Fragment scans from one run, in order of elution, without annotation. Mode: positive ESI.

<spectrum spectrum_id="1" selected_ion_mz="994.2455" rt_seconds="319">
<moz>115.0862 120.0928 183.1487 197.1349 198.1278 199.1091 211.1425 226.1181 227.1209 268.1270 268.1634 295.1782 309.1549 323.1719 325.1890 327.1660 339.1996 354.1786 365.2025 381.2151 399.2298 408.2272 436.2589 440.2657 453.2386 453.2646 468.2000 484.2532 511.2946 566.3202 598.3047 624.3733 648.4490 813.4380 862.4814 890.5294</moz>
<y>1586 979 2920 1087 875 1073 2446 10000 847 1331 941 833 1129 1888 822 1195 1345 822 1439 951 986 1199 2181 1157 889 975 909 965 826 1317 1014 1373 975 850 1160 948</y>
</spectrum>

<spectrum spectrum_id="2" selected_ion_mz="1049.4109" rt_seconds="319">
<moz>115.0843 120.0809 169.1359 181.0979 183.1496 197.1274 198.1235 209.0903 211.1417 217.1344 226.1192 227.1297 228.1336 242.1817 245.1279 260.1066 268.1683 282.1816 297.1912 318.1424 323.1772 325.1855 326.1888 340.1613 340.1919 410.2390 436.2490 440.2463 453.2462 471.2348 507.2243 598.2969 624.3693 729.4176 863.4750 946.5322</moz>
<y>1033 1495 1605 1824 5361 1267 1310 995 4458 2428 10000 1243 1423 1257 2290 1024 1257 1028 1014 1238 1005 1095 1443 1952 1285 2362 1729 1410 3071 995 1181 1852 2310 1610 1057 1210</y>
</spectrum>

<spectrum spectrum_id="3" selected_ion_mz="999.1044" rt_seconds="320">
<moz>170.1338 181.0966 183.1479 198.1264 211.1428 217.1367 226.1181 228.1657 245.1352 268.1263 268.1680 286.1401 309.1618 323.1714 327.1683 339.2021 340.1646 354.1780 367.2284 399.2287 436.2507 453.2473 454.2480 507.2262 508.2325 511.2844 572.3224 578.2924 598.3024 599.2894 624.3740 661.3796 697.3697 745.4079 812.4494 890.5332</moz>
<y>991 1030 2900 1638 5425 1406 10000 991 1146 1793 1556 2195 1638 1779 1107 1213 1281 2213 1000 1488 1730 1976 1436 1151 1107 2213 1396 1136 1754 1151 1431 1039 1493 995 1392 1053</y>
</spectrum>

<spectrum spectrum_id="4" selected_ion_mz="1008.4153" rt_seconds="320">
<moz>101.0690 115.0879 136.0758 159.0932 183.1489 197.1245 198.1257 200.1374 211.1440 212.1443 226.1174 226.1513 227.1039 228.1278 261.1220 282.1771 310.1528 318.1496 323.1725 340.1581 342.1869 344.1976 354.1775 436.2535 453.2447 470.2352 473.2424 487.2613 507.2396 511.2844 566.3322 578.3102 598.3025 624.3752 697.3672 947.5397</moz>
<y>854 1119 1064 1151 3987 1317 1807 1282 2119 838 10000 965 997 874 921 925 834 1605 1510 989 1704 826 1550 2009 1206 981 957 1048 818 1190 1056 1190 815 1547 878 1008</y>
</spectrum>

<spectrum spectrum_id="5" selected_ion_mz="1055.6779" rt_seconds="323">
<moz>115.0868 129.1016 169.0971 183.1498 197.1257 198.1206 199.1067 211.1424 212.1488 226.1187 226.1525 228.1317 229.1348 233.1310 245.1274 257.1223 268.1628 323.1710 339.2041 340.1617 341.2130 354.1758 436.2509 437.2622 453.2458 454.2625 467.2602 470.2430 482.2937 487.2687 507.2178 511.2877 578.2953 598.3066 707.3852 889.5298</moz>
<y>2957 1848 1708 3030 1494 1733 1145 2583 1359 10000 1177 1249 1421 1213 1993 1942 1692 2446 1702 1187 1354 1327 1567 1343 1285 1166 1249 1333 1192 1536 1140 1301 1598 3645 1504 1249</y>
</spectrum>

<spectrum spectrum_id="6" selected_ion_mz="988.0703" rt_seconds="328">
<moz>115.0868 169.0956 169.1338 183.1496 198.1272 199.1270 200.1359 211.1427 226.1188 233.1264 242.1448 245.1294 305.1628 323.1697 324.2325 340.1873 354.1838 372.1540 420.2266 436.2529 453.2436 466.2543 583.8448 596.3741 598.3029 606.3633 615.3518 624.3853 625.3631 640.3769 640.8771 663.4089 729.4040 753.4502 862.4670 947.5477</moz>
<y>1755 1365 2010 2925 1660 1163 1192 3582 10000 2319 1809 1340 1210 2664 1400 1453 1560 1299 1246 1500 1566 1619 1305 1192 1649 1287 1276 2491 1815 1619 1512 2266 1993 1311 1525 1180</y>
</spectrum>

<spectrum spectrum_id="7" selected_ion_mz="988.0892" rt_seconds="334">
<moz>115.0880 136.0750 183.1485 198.1217 211.1442 226.1179 226.1510 227.1200 243.1501 260.1001 261.1157 280.1653 298.1764 323.1689 339.1984 340.1803 354.1806 484.7871 487.2273 487.2708 511.2876 533.3054 566.3204 572.3300 583.8327 598.2950 624.3813 625.3726 631.3690 666.3630 691.3433 798.4537 804.4167 862.4959 863.4653 903.2549</moz>
<y>1206 1060 3574 1243 4246 10000 1060 1449 938 1406 1901 1249 920 2527 1060 1084 1371 1267 1157 986 1292 944 1461 1145 956 1230 1730 1194 999 969 986 1011 1053 956 1127 1090</y>
</spectrum>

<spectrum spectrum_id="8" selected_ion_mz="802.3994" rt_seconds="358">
<moz>97.1029 122.0631 139.1198 140.0730 152.0708 170.0784 184.0773 188.0967 220.0352 220.0546 240.9187 250.0468 277.2586 294.0665 318.1449 337.2762 338.2732 339.2842 368.1652 376.9664 412.0014 426.9500 453.2493 474.1751 478.2899 538.2972 556.3029 557.3066 566.1281 568.2994 586.3117 587.3140 600.0675 605.3232 605.5381 713.8688</moz>
<y>534 723 693 1514 1180 621 1298 723 770 765 523 1154 729 698 523 9854 4126 611 713 513 518 595 580 549 1288 2294 10000 3223 693 877 955 595 595 580 529 564</y>
</spectrum>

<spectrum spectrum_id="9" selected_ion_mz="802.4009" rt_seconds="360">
<moz>134.0883 140.0714 152.0676 154.0728 171.1076 184.0747 188.0890 189.0921 201.0885 206.1097 219.0958 220.0437 226.8127 260.1284 287.0226 294.0178 332.9175 337.2731 337.3582 338.2725 364.3937 383.0755 500.8258 500.9433 538.2900 556.3004 557.3081 558.3060 562.2258 568.0418 568.3109 586.3462 604.3354 605.3283 779.0826 784.3794</moz>
<y>676 1249 540 643 546 692 806 876 778 589 551 903 605 540 535 708 681 10000 611 1243 573 665 616 562 1243 8457 2952 1227 594 540 659 632 1022 746 611 594</y>
</spectrum>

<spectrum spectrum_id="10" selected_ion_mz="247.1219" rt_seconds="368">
<moz>125.0953 129.0211 150.9910 179.0231 193.0014 201.0827 205.0352 211.1002 229.1071 231.1431 247.1242</moz>
<y>1869 1454 1367 1765 1436 2145 1696 3252 2197 1436 10000</y>
</spectrum>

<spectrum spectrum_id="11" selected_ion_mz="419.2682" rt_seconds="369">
<moz>84.9581 93.0702 131.0865 206.9216 211.1029 215.0235 219.0175 228.0319 229.1106 232.9326 244.9422 247.1214 248.1263 255.0417 258.0095 265.1320 275.0881 283.1406 288.1555 291.1526 304.7529 314.0879 321.0924 333.1662 338.0332 374.1351 377.0748 398.0157</moz>
<y>380 458 643 366 1088 412 375 495 2231 472 431 6743 847 361 370 10000 458 2805 366 454 518 565 356 384 431 454 361 468</y>
</spectrum>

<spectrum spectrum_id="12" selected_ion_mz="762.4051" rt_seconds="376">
<moz>122.0597 123.0650 124.0163 131.0141 152.0727 170.0810 184.0721 188.0880 197.0528 220.0345 235.0807 236.9991 264.2693 276.0638 276.1378 292.9773 304.2931 322.0637 392.3195 392.3635 399.1243 401.9413 438.3014 498.2962 499.2998 516.3087 517.3121 521.2059 546.3239 547.3127 562.0930 564.3220 656.9783 726.3658 726.4014 744.4004</moz>
<y>551 588 671 536 1186 848 5596 728 567 1602 520 1113 712 2147 489 629 551 525 1009 671 614 556 1061 458 764 10000 4041 598 1549 458 463 837 692 458 525 556</y>
</spectrum>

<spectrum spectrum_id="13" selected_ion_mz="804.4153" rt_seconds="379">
<moz>93.0753 109.0412 122.0597 132.0838 152.0710 172.9453 198.1226 199.1581 214.9396 220.0363 239.1105 262.9432 326.1778 339.2892 340.2908 363.0909 368.1814 397.2241 434.7798 473.2487 480.0915 480.2942 540.3066 541.3093 542.3135 550.2944 558.3177 559.3304 560.3240 563.3026 588.3281 659.3449 659.7485 677.0214 715.9221 741.0558</moz>
<y>558 587 640 610 704 657 622 564 523 767 779 518 616 10000 803 692 512 640 518 547 506 1313 1686 1017 552 564 5186 2424 797 535 622 878 721 518 506 570</y>
</spectrum>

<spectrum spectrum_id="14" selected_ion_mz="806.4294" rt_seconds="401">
<moz>81.0692 95.0653 96.0453 101.0721 140.0701 152.0721 159.0867 170.0776 170.9730 184.0744 188.0944 220.0385 276.0592 294.0735 295.0775 341.3047 342.3062 343.3042 464.3082 482.3355 498.5585 542.3259 543.3326 560.3341 561.3414 562.3472 572.3464 580.3123 590.3417 591.3470 608.3503 626.3648 770.3960 771.3993 789.4308 806.4295</moz>
<y>312 293 291 387 1566 1965 327 360 344 625 476 659 644 1031 300 10000 1923 435 423 372 298 2141 497 7168 1864 432 363 329 1235 795 706 327 432 380 457 421</y>
</spectrum>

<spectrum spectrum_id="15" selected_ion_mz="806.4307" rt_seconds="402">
<moz>134.0616 140.0686 152.0721 170.0815 184.0700 188.0925 207.9957 220.0353 255.9778 256.9845 275.1732 276.0651 277.0690 294.0745 341.3062 341.3512 342.3125 347.3773 542.3290 543.3210 560.3320 561.3367 562.3451 572.3240 574.5361 590.3507 591.3458 592.3417 603.5222 607.7902 608.3635 770.4296 788.1419 788.4086 789.4216 806.4302</moz>
<y>309 685 1475 440 813 410 500 1608 297 300 410 525 340 376 7231 671 1190 367 2269 373 10000 2294 695 659 297 1523 795 309 343 367 904 455 306 300 300 486</y>
</spectrum>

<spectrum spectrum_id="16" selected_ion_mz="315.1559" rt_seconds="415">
<moz>81.0349 91.0514 105.0339 126.9873 127.0055 133.1035 149.0587 150.0685 150.9707 152.0250 153.0143 157.0281 174.9929 183.1719 185.1327 191.0890 193.1115 194.9997 202.0996 214.0226 215.0344 220.1781 233.8330 239.1300 253.0893 255.2304 257.1420 264.8106 271.1011 275.1523 276.1558 277.1941 287.1046 291.1284 293.1650</moz>
<y>732 617 1070 580 526 568 1470 870 701 484 556 465 653 532 502 605 611 532 574 471 465 925 720 2249 870 550 3447 726 840 10000 629 544 465 1493 3633</y>
</spectrum>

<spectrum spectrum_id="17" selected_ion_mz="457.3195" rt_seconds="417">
<moz>239.1332 240.1347 257.1419 258.1484 275.1530 275.3394 276.1575 277.1588 277.1851 279.1455 293.1632 294.1674 311.1724</moz>
<y>1224 251 2139 125 10000 133 1409 244 555 136 4382 683 460</y>
</spectrum>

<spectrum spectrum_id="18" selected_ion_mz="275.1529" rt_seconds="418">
<moz>119.0143 128.9851 136.0790 142.0242 151.1005 152.0924 155.0409 178.9988 183.0266 185.0143 185.0490 189.0026 193.0821 197.0450 197.0855 205.0774 213.0773 232.0582 237.0916 239.1340 240.1415 241.1661 242.1322 257.1441 258.1469 259.1411 259.1765 261.1316 267.0528 275.1536</moz>
<y>193 259 133 124 161 142 124 106 122 122 123 101 165 147 144 136 133 104 110 1760 132 161 132 2233 399 123 174 119 123 10000</y>
</spectrum>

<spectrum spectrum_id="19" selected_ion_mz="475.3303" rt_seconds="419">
<moz>171.0823 203.0243 217.0077 225.1194 232.9720 239.1337 257.1424 263.1014 269.0290 274.1183 275.1522 276.1559 284.8925 293.1633 294.1676 298.9839 311.1750 316.1833 327.0254 383.0450 383.7886 398.2862 417.0032 469.0765</moz>
<y>158 150 175 158 154 1405 2109 148 190 163 10000 1191 148 3823 651 158 771 262 161 188 179 237 156 150</y>
</spectrum>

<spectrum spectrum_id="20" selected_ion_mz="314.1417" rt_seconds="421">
<moz>97.9701 98.9777 105.0329 129.0287 143.0082 148.9856 149.0595 150.0821 151.0192 152.0273 152.9669 161.0112 163.0500 173.0249 174.9850 178.0812 179.0473 180.9571 189.0049 191.0179 192.8413 194.9216 195.1333 206.9402 239.1364 257.1443 258.1479 263.0904 271.0996 275.1525 276.1727 290.1323 293.1609 298.1743 309.1557 311.1753</moz>
<y>662 634 682 732 690 753 3701 619 887 612 718 682 823 690 957 711 634 725 711 648 612 605 619 816 1379 3420 767 619 1478 10000 1484 640 6567 619 922 2605</y>
</spectrum>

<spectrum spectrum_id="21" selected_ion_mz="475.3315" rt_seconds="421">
<moz>122.0681 149.0950 174.9848 180.9356 197.9838 200.9488 215.0173 219.0161 239.1319 250.9422 257.1430 275.1530 276.1550 293.1636 294.1631 310.1516 311.1799 321.0442 329.9047 339.0006 357.1301 379.2595 385.1683 390.9966 410.9418 411.2346 422.0421 425.1468 427.0649 429.0706 430.3211 457.3270 458.3264 467.5013 473.3430</moz>
<y>353 401 453 330 310 369 468 330 750 353 1886 10000 1893 4343 703 397 1064 314 409 449 401 373 433 361 345 357 334 341 401 369 389 341 330 330 556</y>
</spectrum>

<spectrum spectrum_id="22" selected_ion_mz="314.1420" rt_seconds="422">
<moz>98.9855 105.0303 106.0377 109.1058 142.9748 144.9970 149.0250 149.0594 149.0925 150.9681 153.0181 159.0777 175.0936 179.0497 186.0354 205.0705 239.1312 251.0735 252.1108 253.0949 257.1397 257.2996 258.1432 262.2508 269.0841 271.0971 275.1519 276.1584 280.1546 286.9009 291.1238 293.1628 294.1696 297.7088 309.1351 312.2018</moz>
<y>552 1043 608 697 508 547 513 1545 547 597 468 463 613 574 530 1065 1467 809 759 775 2800 468 708 552 714 887 10000 809 535 547 926 5571 1054 508 647 552</y>
</spectrum>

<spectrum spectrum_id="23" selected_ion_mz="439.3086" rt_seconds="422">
<moz>109.1048 140.0759 161.0105 177.0440 190.9827 201.1849 218.9176 239.1379 240.1445 257.1422 268.2536 275.1211 275.1537 276.1577 293.1631 293.3356 294.1653 301.2069 311.1776 417.0526 423.0843</moz>
<y>877 693 557 462 516 895 605 480 551 2917 557 693 10000 1713 8730 664 830 498 457 462 480</y>
</spectrum>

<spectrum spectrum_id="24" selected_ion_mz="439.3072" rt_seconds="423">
<moz>135.0060 153.0345 215.0474 217.0833 221.8873 223.0902 228.9802 229.0714 230.0706 237.0372 239.0715 239.1350 240.1369 252.9897 257.1405 258.1542 261.3159 273.0190 273.1465 275.1523 276.1500 281.1203 282.0065 291.2311 293.1646 294.1679 311.1788 323.0688 354.2981 367.0327 437.1900</moz>
<y>583 475 499 655 577 577 547 727 487 571 769 1803 1388 553 3264 547 493 487 505 10000 757 511 661 487 4839 619 613 553 619 487 775</y>
</spectrum>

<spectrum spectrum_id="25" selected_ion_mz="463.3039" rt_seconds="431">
<moz>98.9894 124.9978 187.9830 229.0264 270.9272 271.0801 280.1210 283.1627 292.3029 301.1667 303.1907 319.1705 336.1894 365.2605 404.9993 406.0412 456.1914 463.3047</moz>
<y>503 480 520 492 537 663 509 806 755 2476 549 526 486 486 555 537 572 10000</y>
</spectrum>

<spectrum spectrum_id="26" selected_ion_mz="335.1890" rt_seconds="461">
<moz>110.9750 139.0029 140.9825 142.9997 149.0088 150.9868 154.9983 157.0131 160.9876 164.9882 168.9958 169.0217 170.9968 172.9896 175.0009 176.9863 177.0229 184.9839 185.0135 186.0256 187.0093 189.0061 191.0032 198.0152 199.0229 200.0283 225.0381 229.0635 281.1058 283.1251 317.1796 318.1822 331.1351 332.1401 333.1584 335.1911</moz>
<y>804 641 649 1157 872 638 958 697 1085 689 931 598 848 610 832 618 812 582 697 614 641 2915 717 800 1014 582 804 614 915 701 7915 3223 574 677 594 10000</y>
</spectrum>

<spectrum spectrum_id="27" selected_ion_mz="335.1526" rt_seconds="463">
<moz>122.9748 131.0017 134.9957 139.0007 140.9841 142.9810 142.9947 146.9956 148.9926 149.0599 153.9923 155.0021 161.0084 163.0061 165.0050 169.0121 170.9964 174.9892 175.0230 177.0213 183.0310 185.0127 187.0124 191.0073 195.0253 199.0305 203.0181 225.0486 227.0571 245.1080 279.1499 317.1752 318.1791 319.1914 331.1386 333.1562</moz>
<y>1373 2277 991 1048 1856 1750 1599 1261 1173 1135 1624 1003 1518 1845 1060 1624 1556 1845 1098 1079 1669 2069 1198 953 1072 1888 1323 1599 966 1963 1022 10000 4220 1273 1085 1524</y>
</spectrum>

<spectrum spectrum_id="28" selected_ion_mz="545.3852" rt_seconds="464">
<moz>140.0704 149.1364 151.0871 151.9795 187.0318 204.1115 204.9791 217.0036 241.9948 247.0781 249.1018 264.2615 298.1279 301.2032 317.1788 317.3763 318.1820 319.1779 333.1357 335.1136 335.1903 335.4009 336.1930 337.1943 347.2192 353.1990 358.1977 377.2502 399.0072 423.2794 506.3545 528.4696 541.1321 542.5006</moz>
<y>430 213 147 191 208 157 165 155 142 132 155 143 143 236 5898 182 1089 184 140 157 10000 165 1488 172 148 771 253 175 147 130 184 268 142 201</y>
</spectrum>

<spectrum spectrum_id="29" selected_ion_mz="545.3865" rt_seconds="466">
<moz>81.0705 153.9554 234.0580 236.2464 249.0277 256.0050 277.0428 317.1802 317.3065 318.1823 319.2407 330.0367 330.2042 333.1547 335.1895 336.1897 338.9210 353.2043 358.6535 377.1453 377.2729 382.0962 389.0441 396.4866 415.0140 478.3299 479.3441 528.4737</moz>
<y>413 566 397 367 431 435 401 9395 311 1687 334 349 304 367 10000 2366 371 491 371 472 461 352 367 397 304 413 371 367</y>
</spectrum>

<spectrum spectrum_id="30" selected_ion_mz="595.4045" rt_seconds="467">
<moz>93.0703 129.0533 184.0714 187.0235 235.9752 268.0860 286.0897 313.2730 314.2875 317.1827 317.2821 318.1786 319.2079 335.1888 336.1963 337.1037 339.2900 365.0632 367.2638 375.1554 379.9451 443.0920 479.0785 483.3061 491.8568 503.0684 506.3791 577.5178</moz>
<y>313 392 453 331 342 306 338 291 432 4922 277 2360 299 10000 1281 327 482 281 288 316 313 410 291 281 424 342 309 540</y>
</spectrum>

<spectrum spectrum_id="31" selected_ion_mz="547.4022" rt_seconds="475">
<moz>113.0739 177.1693 186.9491 221.0364 255.9997 258.0029 279.9901 293.1792 294.1827 295.1552 295.1935 311.1506 311.1905 311.2765 312.1906 313.0680 313.1483 313.1982 315.0407 315.1794 329.2011 330.2046 335.1628 361.1981 412.2934 413.2718 417.1639 419.8070 422.2967 504.0573 506.3637 507.3592 510.5461 515.3794 529.4765 545.3800</moz>
<y>311 233 298 197 199 192 192 2676 449 298 223 213 10000 354 1378 204 204 405 216 206 9839 1261 408 235 386 235 245 267 192 194 679 201 247 199 238 223</y>
</spectrum>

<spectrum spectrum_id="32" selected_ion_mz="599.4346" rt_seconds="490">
<moz>133.0188 146.9822 177.1141 203.1066 210.1445 218.0832 223.1053 300.1592 319.1956 320.1979 321.2256 336.1827 337.2063 338.1490 338.2096 339.2095 355.2161 356.2291 357.2225 360.2104 361.2234 406.2167 537.2094</moz>
<y>123 188 116 124 102 108 111 104 2177 618 597 139 10000 104 1345 185 2778 233 262 166 104 110 174</y>
</spectrum>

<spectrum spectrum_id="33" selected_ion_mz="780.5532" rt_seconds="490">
<moz>131.0901 146.9825 165.0038 184.0733 186.9558 193.1591 206.0564 247.0306 263.2399 264.2658 292.3000 294.3112 394.2285 407.2207 411.2766 441.2324 443.2590 465.2330 480.9574 502.3298 575.5066 576.5067 577.5106 579.5417 597.4904 598.4923 598.5491 599.4910 662.5181 700.6508 721.4846 722.4801 723.4907 725.5104 759.5691 780.5484</moz>
<y>345 6138 345 10000 349 332 366 356 510 544 540 363 325 345 380 838 390 605 376 345 3347 1108 958 304 5059 2278 1074 780 332 311 4429 2363 1492 397 328 5361</y>
</spectrum>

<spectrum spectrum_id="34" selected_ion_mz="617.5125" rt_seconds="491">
<moz>148.0365 153.9897 165.9932 170.9911 174.9895 183.0289 184.0735 185.0118 189.0074 193.0616 195.0693 197.0883 215.0322 223.0879 233.0433 235.1013 239.0540 243.0473 247.1440 253.0720 283.1085 333.1664 334.1744 335.1662 336.1653 337.1686 338.1797 339.1644 339.2836 340.1664 351.1625 352.1693 353.1840 540.0207 558.0113 617.5097</moz>
<y>579 517 594 713 1544 981 707 832 2019 584 883 553 594 558 956 1172 862 822 563 579 1229 837 1616 5894 1400 6724 1482 2490 822 640 770 744 1757 986 1105 10000</y>
</spectrum>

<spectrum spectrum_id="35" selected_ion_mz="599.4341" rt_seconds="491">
<moz>82.9765 109.1015 123.1149 153.0143 153.1396 177.9900 227.0587 249.0790 319.1955 319.2882 320.2005 337.2061 337.2917 338.2087 339.2168 339.2578 355.2198 356.2217 357.2264 475.2147</moz>
<y>106 117 187 108 136 125 101 120 1914 130 356 10000 100 1146 285 102 2028 388 109 136</y>
</spectrum>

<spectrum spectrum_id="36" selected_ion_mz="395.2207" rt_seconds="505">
<moz>116.9824 118.9817 130.9973 134.9967 140.9853 145.0179 148.9615 150.9569 156.9788 160.9815 161.0082 165.0223 170.9948 173.0090 174.9897 176.9877 177.0039 179.0018 181.0506 184.0725 184.9858 185.0104 189.0076 191.0077 191.0238 193.0554 195.0694 199.0051 199.0238 203.0234 209.0841 215.0371 217.0351 264.2713 279.1071 367.2019</moz>
<y>2026 1390 1090 1354 1090 1272 2378 1726 1163 1118 1888 1195 3193 4324 10000 3298 4148 1183 1321 2131 1523 2646 9531 1183 1357 1086 1115 1284 1807 1750 1029 1118 1337 1714 1058 1053</y>
</spectrum>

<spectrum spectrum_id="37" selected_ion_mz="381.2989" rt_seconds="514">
<moz>116.9855 131.0007 132.9947 140.9948 142.9995 149.0098 152.9993 153.0198 155.0179 156.9843 157.0151 161.0111 165.0193 167.0343 169.0109 170.9973 171.0314 173.0268 174.9915 175.0207 176.9880 181.0513 185.0107 187.0056 189.0050 191.0007 192.9999 195.0682 197.0636 199.0263 201.0235 203.0222 205.0177 209.0862 213.0409 225.0459</moz>
<y>1832 3994 1078 1674 2112 3943 1102 2018 2207 1481 2566 3391 1276 1488 1938 3884 2996 1046 6465 1054 2322 3020 8657 2808 10000 5190 1149 2520 1089 5884 2349 6484 2034 1749 2274 1295</y>
</spectrum>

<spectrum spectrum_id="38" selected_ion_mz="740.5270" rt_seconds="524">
<moz>95.0797 131.0886 149.0928 184.0773 189.1237 203.1791 213.1588 239.2372 247.2421 265.2559 283.2819 304.1198 306.2926 307.2914 308.2928 313.2698 315.2868 337.2672 339.2948 341.3032 352.0746 367.2906 369.2101 381.0172 393.2965 415.2183 452.4184 502.5170 577.5184 599.5067 600.5029 601.5134 602.5399 603.5355 604.5380 666.4841</moz>
<y>267 257 261 601 321 356 296 372 397 703 289 346 531 261 559 1099 273 400 553 598 280 292 276 296 324 324 327 292 353 2050 1812 1837 308 10000 502 267</y>
</spectrum>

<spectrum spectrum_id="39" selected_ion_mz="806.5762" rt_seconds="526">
<moz>141.1236 146.9802 164.9900 184.0739 185.0779 186.0845 208.0024 209.0059 266.9972 283.0229 283.2765 283.9989 313.2770 415.3316 443.1252 463.1601 476.2294 503.3063 521.2651 579.8925 580.5192 601.5237 603.5319 605.5351 623.5041 624.5029 624.5667 625.5145 626.5124 626.5789 747.5074 748.4818 749.5142 750.5115 750.5739 806.5663</moz>
<y>213 1075 250 10000 981 294 446 216 214 182 243 260 174 214 174 190 195 167 190 204 186 298 654 211 829 287 243 553 184 799 523 266 385 237 250 1210</y>
</spectrum>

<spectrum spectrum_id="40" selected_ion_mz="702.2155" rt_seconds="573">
<moz>167.0556 184.0738 185.0763 223.0643 224.0642 225.0422 226.0399 239.0967 266.9997 281.0527 285.0090 286.0090 297.0827 298.0833 299.0626 300.0611 301.0604 303.0233 313.2772 337.2715 339.2925 341.0192 343.0236 355.0720 356.0715 357.0704 358.0684 359.0293 360.0282 361.0333 371.1005 373.0869 375.0779 429.0906 430.0910 445.1164</moz>
<y>784 10000 626 2942 597 1395 428 389 746 1158 1243 487 718 383 3530 676 420 629 426 598 534 809 310 5791 2073 972 339 3643 748 732 717 760 323 1420 641 398</y>
</spectrum>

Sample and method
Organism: Homo sapiens
MS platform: maXis
Study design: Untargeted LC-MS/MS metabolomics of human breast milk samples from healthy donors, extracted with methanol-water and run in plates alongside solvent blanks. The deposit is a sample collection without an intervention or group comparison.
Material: breast milk
Clinical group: healthy
Extract: methanol-water (4:1)
Method: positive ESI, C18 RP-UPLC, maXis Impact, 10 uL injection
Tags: breast milk, GNPS, SEED CMI
